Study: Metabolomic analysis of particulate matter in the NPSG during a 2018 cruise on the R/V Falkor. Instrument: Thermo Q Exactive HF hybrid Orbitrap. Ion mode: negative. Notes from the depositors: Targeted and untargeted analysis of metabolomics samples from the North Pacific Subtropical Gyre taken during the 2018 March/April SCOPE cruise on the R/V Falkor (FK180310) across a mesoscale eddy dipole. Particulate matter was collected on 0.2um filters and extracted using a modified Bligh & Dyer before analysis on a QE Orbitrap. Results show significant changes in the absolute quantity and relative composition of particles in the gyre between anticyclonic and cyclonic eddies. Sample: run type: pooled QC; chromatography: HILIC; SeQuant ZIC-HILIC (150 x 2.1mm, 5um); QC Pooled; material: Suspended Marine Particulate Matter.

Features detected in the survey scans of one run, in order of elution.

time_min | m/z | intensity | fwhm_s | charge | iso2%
21.21 | 737.753 | 2.3e5 | 6 | - | -
21.22 | 885.694 | 4.6e5 | 10 | - | -
21.22 | 697.107 | 3.9e5 | 26 | - | -
21.22 | 667.285 | 3.4e5 | 32 | - | -
21.24 | 124.001 | 6.1e5 | 56 | - | -
21.24 | 381.880 | 6.0e5 | 18 | - | -
21.24 | 803.404 | 5.1e5 | 26 | - | -
21.24 | 146.979 | 4.6e5 | 26 | - | -
21.24 | 739.429 | 3.8e5 | 20 | - | -
21.24 | 114.935 | 3.2e5 | 19 | - | -
21.25 | 185.975 | 3.2e5 | 24 | - | -
21.25 | 179.986 | 1.8e5 | 8 | - | -
21.27 | 145.978 | 6.2e5 | 35 | - | -
21.27 | 508.850 | 5.2e5 | 24 | - | -
21.27 | 795.406 | 4.5e5 | 19 | - | -
21.27 | 376.869 | 4.1e5 | 63 | - | -
21.28 | 897.706 | 6.9e5 | 16 | - | -
21.28 | 769.771 | 5.5e5 | 18 | - | -
21.28 | 315.402 | 4.8e5 | 17 | - | -
21.28 | 732.764 | 4.8e5 | 6 | - | -
21.28 | 727.251 | 4.3e5 | 10 | - | -
21.28 | 171.960 | 3.9e5 | 48 | - | -
21.28 | 708.768 | 3.6e5 | 13 | - | -
21.28 | 757.747 | 3.4e5 | 28 | - | -
21.28 | 162.066 | 3.1e5 | 22 | - | -
21.28 | 788.090 | 2.2e5 | 5 | - | -
21.30 | 655.789 | 6.9e5 | 20 | - | -
21.30 | 845.224 | 6.6e5 | 15 | - | -
21.30 | 780.743 | 6.0e5 | 6 | - | -
21.30 | 335.398 | 4.3e5 | 23 | - | -
21.30 | 149.046 | 3.6e5 | 13 | - | -
21.30 | 865.372 | 3.2e5 | 19 | - | -
21.30 | 716.756 | 3.1e5 | 19 | - | -
21.30 | 874.702 | 2.9e5 | 8 | - | -
21.30 | 702.793 | 2.8e5 | 12 | - | -
21.30 | 389.385 | 2.8e5 | 8 | - | -
21.30 | 354.892 | 2.4e5 | 19 | - | -
21.30 | 697.280 | 2.3e5 | 11 | - | -
21.31 | 716.789 | 6.7e5 | 37 | - | -
21.31 | 754.752 | 5.6e5 | 26 | - | -
